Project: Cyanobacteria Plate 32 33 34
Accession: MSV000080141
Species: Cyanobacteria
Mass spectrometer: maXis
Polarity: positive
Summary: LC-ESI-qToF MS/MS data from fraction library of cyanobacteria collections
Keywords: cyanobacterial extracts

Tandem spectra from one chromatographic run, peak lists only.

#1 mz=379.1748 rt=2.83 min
mass: 109.0985, 167.0822, 185.1155, 186.1170, 201.1221, 205.1185, 301.0916, 377.1560, 377.2069, 379.1699
I(rel): 6.7, 6.1, 100.0, 6.5, 6.3, 4.3, 4.8, 4.4, 10.8, 28.9

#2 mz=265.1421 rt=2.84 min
mass: 121.0277, 143.0825, 157.0546, 185.1153, 186.1172, 193.0840
I(rel): 5.0, 4.1, 6.1, 100.0, 22.3, 4.8

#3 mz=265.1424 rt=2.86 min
mass: 109.1022, 137.0965, 185.1158, 186.1185, 186.1530, 263.1062, 265.1414
I(rel): 8.7, 4.9, 100.0, 17.0, 5.5, 6.1, 11.2

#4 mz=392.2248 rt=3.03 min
mass: 149.0546, 177.0887, 178.0912, 183.1139, 185.1172, 193.1167, 207.1001, 208.0987, 253.1381, 283.1520, 284.1530, 329.1934, 359.2076, 360.2005, 374.2103, 376.2264, 377.2129, 390.2061, 392.2253
I(rel): 3.1, 100.0, 10.2, 3.1, 6.5, 6.4, 66.5, 8.1, 5.3, 77.6, 21.1, 4.6, 9.2, 5.7, 4.5, 3.0, 4.2, 6.3, 19.4

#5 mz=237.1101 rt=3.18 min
mass: 109.1023, 119.0858, 161.1311, 166.0789, 237.1118
I(rel): 4.9, 5.1, 8.3, 7.4, 100.0

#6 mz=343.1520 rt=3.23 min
mass: 105.0730, 121.0972, 143.0856, 149.0945, 171.1186, 172.0898, 193.0475, 240.2323, 241.2332, 265.1074, 285.1180, 341.2164, 343.1529
I(rel): 6.0, 5.4, 7.0, 5.7, 6.3, 5.4, 15.1, 60.8, 11.4, 7.8, 7.4, 7.4, 100.0

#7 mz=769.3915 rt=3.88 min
mass: 277.1588, 355.1884, 356.1931, 437.1944, 438.1976, 439.2013
I(rel): 2.3, 15.6, 4.4, 100.0, 28.2, 5.2

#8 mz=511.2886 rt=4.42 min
mass: 254.1043, 511.2867
I(rel): 4.6, 100.0

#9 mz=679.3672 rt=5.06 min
mass: 134.0974, 140.0694, 172.0982, 245.1360, 254.0973, 266.1163, 284.1260, 449.2251, 480.2436, 481.2472, 536.2777, 537.2749, 553.2667, 595.3126, 635.3374, 636.3408, 679.3660
I(rel): 4.9, 4.9, 4.6, 3.7, 3.0, 4.8, 2.6, 4.1, 7.1, 2.5, 3.3, 2.4, 3.4, 4.0, 7.4, 9.1, 100.0

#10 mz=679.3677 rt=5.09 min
mass: 172.0959, 237.1266, 244.1341, 340.2195, 413.2477, 436.2388, 480.2446, 536.2716, 537.2786, 552.2711, 635.3441, 636.3455, 637.3427, 679.3684
I(rel): 3.0, 2.5, 3.5, 2.3, 2.5, 5.0, 5.6, 6.6, 2.8, 2.4, 5.5, 2.7, 4.0, 100.0

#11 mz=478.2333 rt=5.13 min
mass: 263.1296, 476.2071, 476.3713, 478.2330
I(rel): 4.7, 3.6, 3.4, 100.0

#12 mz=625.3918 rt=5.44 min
mass: 145.1061, 295.1590, 511.1925, 622.0258, 623.0275, 625.3925
I(rel): 7.6, 8.8, 7.6, 17.9, 12.8, 100.0

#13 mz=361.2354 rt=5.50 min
mass: 301.1731, 359.2191, 361.2341
I(rel): 8.0, 5.0, 100.0

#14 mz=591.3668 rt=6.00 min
mass: 181.0844, 361.2337, 362.2303, 363.2395, 421.1970, 443.2781, 444.2816, 445.2833, 591.3677
I(rel): 2.8, 9.0, 1.6, 1.4, 1.4, 38.6, 12.5, 3.9, 100.0

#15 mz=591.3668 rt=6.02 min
mass: 361.2355, 362.2411, 443.2787, 444.2801, 445.2829, 591.3667
I(rel): 3.1, 1.5, 41.9, 13.7, 2.1, 100.0

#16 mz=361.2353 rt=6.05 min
mass: 359.2214, 361.2351
I(rel): 4.4, 100.0

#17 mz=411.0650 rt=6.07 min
mass: 113.0159, 115.0527, 117.0700, 118.0784, 122.9778, 124.9737, 125.0164, 126.0202, 126.9710, 127.0296, 129.0249, 140.0533, 142.0516, 145.0658, 146.0721, 146.9738, 148.9910, 150.9876, 153.0468, 154.0498, 155.0429, 156.0488, 181.0421, 183.0372, 189.0240, 190.0284, 191.0208, 192.0256, 252.9954, 254.0006, 254.9927, 255.9963, 256.9879, 335.1223, 409.0692, 411.0646
I(rel): 5.0, 9.7, 50.6, 6.8, 15.7, 11.1, 11.0, 4.6, 3.9, 5.3, 5.2, 33.3, 4.3, 18.1, 6.2, 5.3, 6.8, 5.9, 55.3, 5.1, 10.2, 5.1, 21.0, 14.2, 18.7, 7.0, 21.4, 7.0, 100.0, 14.6, 84.0, 9.6, 23.8, 4.8, 41.3, 64.8

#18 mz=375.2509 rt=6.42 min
mass: 375.2515, 375.3151
I(rel): 100.0, 10.3

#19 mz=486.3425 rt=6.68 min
mass: 93.0668, 104.0708, 121.0628, 122.0681, 133.0869, 147.0831, 165.0903, 177.1110, 233.1935, 271.1531, 272.1573, 273.1581, 277.2106, 383.2814, 384.2768, 385.2758, 486.3422
I(rel): 3.5, 6.4, 16.5, 5.6, 8.4, 3.1, 19.7, 4.9, 3.3, 60.1, 10.6, 8.0, 9.9, 29.4, 5.4, 4.5, 100.0

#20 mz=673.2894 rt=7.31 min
mass: 319.2250, 320.2285, 377.0588, 445.2928, 446.2926, 671.2911, 673.2887
I(rel): 100.0, 26.7, 6.1, 23.3, 9.7, 74.9, 64.7

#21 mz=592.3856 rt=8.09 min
mass: 105.0318, 147.0827, 149.0593, 150.0618, 233.1854, 234.1906, 277.2198, 289.1455, 321.2426, 592.3862
I(rel): 12.2, 6.3, 100.0, 14.0, 4.3, 6.5, 4.8, 5.2, 5.0, 63.9

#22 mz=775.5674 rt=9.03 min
mass: 144.1030, 156.1379, 161.1287, 166.0685, 200.1656, 201.1680, 224.1126, 277.2247, 301.2119, 302.2124
I(rel): 5.1, 7.5, 5.2, 9.7, 100.0, 23.1, 4.4, 3.3, 5.7, 6.1

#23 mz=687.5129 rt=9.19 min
mass: 144.1002, 156.1376, 200.1639, 201.1676, 670.4848, 671.4939, 687.5130
I(rel): 5.0, 7.0, 100.0, 18.8, 22.5, 13.0, 18.4

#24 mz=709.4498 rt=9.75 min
mass: 153.0559, 199.0228, 216.1430, 217.1462, 218.1380, 219.1370, 493.3112, 494.3114, 495.3220, 519.3282, 520.3313, 648.4439, 707.4601, 709.4478
I(rel): 8.8, 11.1, 22.5, 15.7, 12.3, 15.9, 79.0, 25.2, 16.9, 66.8, 15.0, 16.0, 9.6, 100.0

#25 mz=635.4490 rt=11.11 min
mass: 430.9092, 635.4499
I(rel): 5.2, 100.0

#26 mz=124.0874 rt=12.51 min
mass: 107.0610, 124.0872
I(rel): 11.0, 100.0
